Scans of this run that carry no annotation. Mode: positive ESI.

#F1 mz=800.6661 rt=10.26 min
- Vs, > 50 %: 184.069
- S, 20–50 %: 185.071 / 274.176
- M, 5–20 %: 170.145 / 186.077 / 273.170 / 293.103 / 295.120 / 309.184 / 380.176 / 588.955 / 797.616 / 798.613 / 800.672

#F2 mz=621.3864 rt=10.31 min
- Vs, > 50 %: 313.176 / 553.391 / 554.394
- S, 20–50 %: 253.069 / 264.261 / 314.183
- M, 5–20 %: 165.043 / 207.060 / 250.249 / 282.274 / 315.180 / 347.209 / 555.403 / 564.337

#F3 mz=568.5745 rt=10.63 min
- Vs, > 50 %: 181.044 / 283.257 / 284.291 / 311.290 / 312.323
- S, 20–50 %: 205.145 / 285.292 / 313.176
- M, 5–20 %: 199.054 / 284.258 / 302.300 / 327.191 / 328.201 / 566.621

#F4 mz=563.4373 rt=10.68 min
- Vs, > 50 %: 451.302
- S, 20–50 %: 94.060 / 104.995 / 111.071 / 123.113 / 196.128 / 197.071 / 201.136 / 266.143 / 387.312 / 449.285 / 553.201 / 560.435 / 561.413

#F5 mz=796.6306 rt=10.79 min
- Vs, > 50 %: 184.068
- M, 5–20 %: 148.095 / 185.071 / 241.104 / 351.101 / 624.317 / 624.376 / 626.333 / 628.333 / 735.529 / 737.466 / 737.534 / 794.604 / 796.620

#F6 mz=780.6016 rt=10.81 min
- Vs, > 50 %: 164.001 / 184.066 / 185.126 / 269.224 / 361.269 / 641.581 / 778.566
- S, 20–50 %: 135.012 / 337.261 / 362.274 / 363.270 / 642.592 / 777.543 / 777.577

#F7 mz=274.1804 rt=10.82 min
- Vs, > 50 %: 175.056
- S, 20–50 %: 144.076 / 146.054 / 148.056 / 176.064 / 176.851 / 186.050 / 188.065 / 190.076 / 202.086 / 230.109 / 231.270 / 237.116 / 272.159

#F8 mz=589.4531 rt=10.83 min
- Vs, > 50 %: 589.446
- S, 20–50 %: 265.176 / 417.294 / 474.314 / 529.432 / 587.428
- M, 5–20 %: 111.108 / 139.067 / 283.194 / 373.244 / 418.272 / 433.400 / 477.308 / 531.856

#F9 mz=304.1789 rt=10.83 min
- Vs, > 50 %: 113.051
- S, 20–50 %: 113.080 / 150.868 / 175.057 / 176.053 / 176.074 / 188.067 / 200.067 / 302.199
- M, 5–20 %: 91.043 / 103.069 / 145.098 / 245.089 / 287.142

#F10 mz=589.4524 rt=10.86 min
- Vs, > 50 %: 191.171 / 265.180 / 418.296 / 474.312 / 475.309 / 587.423
- S, 20–50 %: 151.137 / 174.980 / 202.871 / 219.172 / 477.329 / 532.395 / 542.484 / 587.489

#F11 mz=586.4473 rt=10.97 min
- Vs, > 50 %: 474.310 / 530.373
- S, 20–50 %: 135.112 / 139.070 / 161.110 / 214.954 / 247.169 / 265.177 / 266.178 / 283.187 / 283.259 / 311.286 / 343.208 / 475.320

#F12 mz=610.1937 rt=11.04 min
- Vs, > 50 %: 355.069
- S, 20–50 %: 221.080 / 239.089 / 299.057 / 356.070 / 357.066 / 400.980
- M, 5–20 %: 266.987 / 281.047 / 285.005 / 286.001 / 300.062 / 358.067 / 418.988

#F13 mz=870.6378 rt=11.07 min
- Vs, > 50 %: 323.110
- S, 20–50 %: 305.101 / 324.112 / 362.161 / 379.169 / 380.169 / 397.185 / 435.234 / 436.239 / 509.308
- M, 5–20 %: 384.140 / 437.234 / 439.194 / 621.440

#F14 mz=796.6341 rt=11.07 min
- Vs, > 50 %: 184.069
- M, 5–20 %: 117.052 / 122.093 / 127.085 / 185.075 / 215.252 / 323.109 / 349.121 / 438.303 / 590.574 / 736.535 / 737.549 / 750.398 / 794.597

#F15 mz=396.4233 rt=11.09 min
- Vs, > 50 %: 130.154
- S, 20–50 %: 61.990 / 109.090 / 131.157 / 163.058 / 203.048 / 230.192 / 240.927 / 284.298 / 311.294 / 340.358 / 351.161 / 388.363
- M, 5–20 %: 341.222

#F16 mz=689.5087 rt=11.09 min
- Vs, > 50 %: 689.499
- S, 20–50 %: 241.056 / 549.489 / 550.487 / 551.499
- M, 5–20 %: 97.042 / 97.097 / 147.892 / 239.049 / 239.241 / 244.156 / 265.251 / 308.150 / 309.277

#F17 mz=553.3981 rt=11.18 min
- Vs, > 50 %: 313.178 / 550.628 / 551.630
- M, 5–20 %: 111.108 / 263.197 / 268.290 / 281.142 / 314.180 / 315.043 / 315.182 / 475.948 / 480.735 / 551.392 / 551.465

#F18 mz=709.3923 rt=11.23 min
- Vs, > 50 %: 705.559 / 706.526 / 707.466 / 709.382 / 709.392
- S, 20–50 %: 178.124 / 208.132 / 279.076 / 279.182 / 282.245 / 297.278 / 437.284 / 564.357 / 707.503

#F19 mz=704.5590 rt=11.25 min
- Vs, > 50 %: 322.161 / 434.288 / 462.288
- S, 20–50 %: 161.113 / 190.118 / 279.079 / 286.139 / 304.157 / 350.158 / 417.237 / 463.283 / 574.406 / 591.581 / 592.414

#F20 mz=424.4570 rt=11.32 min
- Vs, > 50 %: 184.035 / 187.223 / 215.083 / 215.214 / 227.201 / 233.129 / 242.242 / 245.233 / 256.258 / 257.263 / 298.311 / 322.175 / 341.200 / 346.235

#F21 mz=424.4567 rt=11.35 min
- Vs, > 50 %: 103.047 / 130.151 / 140.976 / 149.023 / 174.985 / 221.055 / 226.086 / 256.257 / 260.181 / 271.977 / 316.245 / 332.000 / 359.855 / 422.371

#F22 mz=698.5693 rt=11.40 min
- Vs, > 50 %: 253.066
- S, 20–50 %: 181.045
- M, 5–20 %: 203.158 / 207.061 / 209.079 / 235.055 / 254.073 / 309.130 / 325.197 / 327.139 / 335.213
- W, ≤ 5 %: 210.080 / 271.079 / 381.260

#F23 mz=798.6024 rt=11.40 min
- Vs, > 50 %: 184.068
- M, 5–20 %: 103.069 / 118.115 / 122.088 / 185.070 / 297.091 / 361.202 / 363.203 / 367.171 / 382.227 / 565.022 / 713.399 / 716.950 / 796.614

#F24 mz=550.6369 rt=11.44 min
- Vs, > 50 %: 550.629
- S, 20–50 %: 313.177
- M, 5–20 %: 127.108 / 177.106 / 230.833 / 253.072 / 263.199 / 314.186 / 315.310
- W, ≤ 5 %: 189.969 / 199.090 / 240.299 / 247.060 / 378.333

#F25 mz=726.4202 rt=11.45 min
- Vs, > 50 %: 339.289 / 709.385
- S, 20–50 %: 392.294 / 589.557 / 709.447 / 710.393
- M, 5–20 %: 133.078 / 184.069 / 186.120 / 340.286 / 685.423 / 711.386 / 713.384 / 723.530

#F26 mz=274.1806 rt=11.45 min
- Vs, > 50 %: 175.058 / 274.177
- S, 20–50 %: 147.059 / 176.065 / 186.051 / 186.085 / 260.128 / 262.141
- M, 5–20 %: 103.011 / 134.055 / 146.053 / 159.116 / 188.056 / 202.077

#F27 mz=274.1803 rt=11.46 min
- Vs, > 50 %: 175.059 / 189.072
- S, 20–50 %: 107.040 / 116.905 / 169.961 / 176.057 / 177.066 / 188.065 / 203.102 / 228.841
- M, 5–20 %: 145.089 / 174.056 / 186.051 / 272.134

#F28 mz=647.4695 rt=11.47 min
- Vs, > 50 %: 129.981 / 139.152 / 158.960 / 160.073 / 192.128 / 208.131 / 215.124 / 283.269 / 285.137 / 309.986 / 385.295 / 503.812 / 611.434 / 614.384

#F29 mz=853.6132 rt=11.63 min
- Vs, > 50 %: 195.087 / 703.514
- S, 20–50 %: 173.074 / 184.069 / 189.133 / 704.518
- M, 5–20 %: 145.067 / 146.121 / 155.106 / 188.135 / 287.989 / 685.422 / 705.073 / 808.002

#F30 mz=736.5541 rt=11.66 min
- Vs, > 50 %: 184.067 / 339.284 / 592.538
- S, 20–50 %: 73.038 / 136.106 / 145.120 / 283.272 / 348.218 / 391.324 / 475.333 / 591.535 / 663.444 / 664.454 / 734.479

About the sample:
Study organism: Bacteria
Mass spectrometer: maXis
Study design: Bacterial isolates from cystic fibrosis sputum were grown on artificial sputum medium or ISP2 medium and profiled by LC-MS/MS. The design allows comparing the same kind of isolates across the two media.
Medium: ISP2
Material: bacterial culture
Health: cystic fibrosis
Method: maXis LC-MS/MS
Data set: CF sputum bacterial isolates
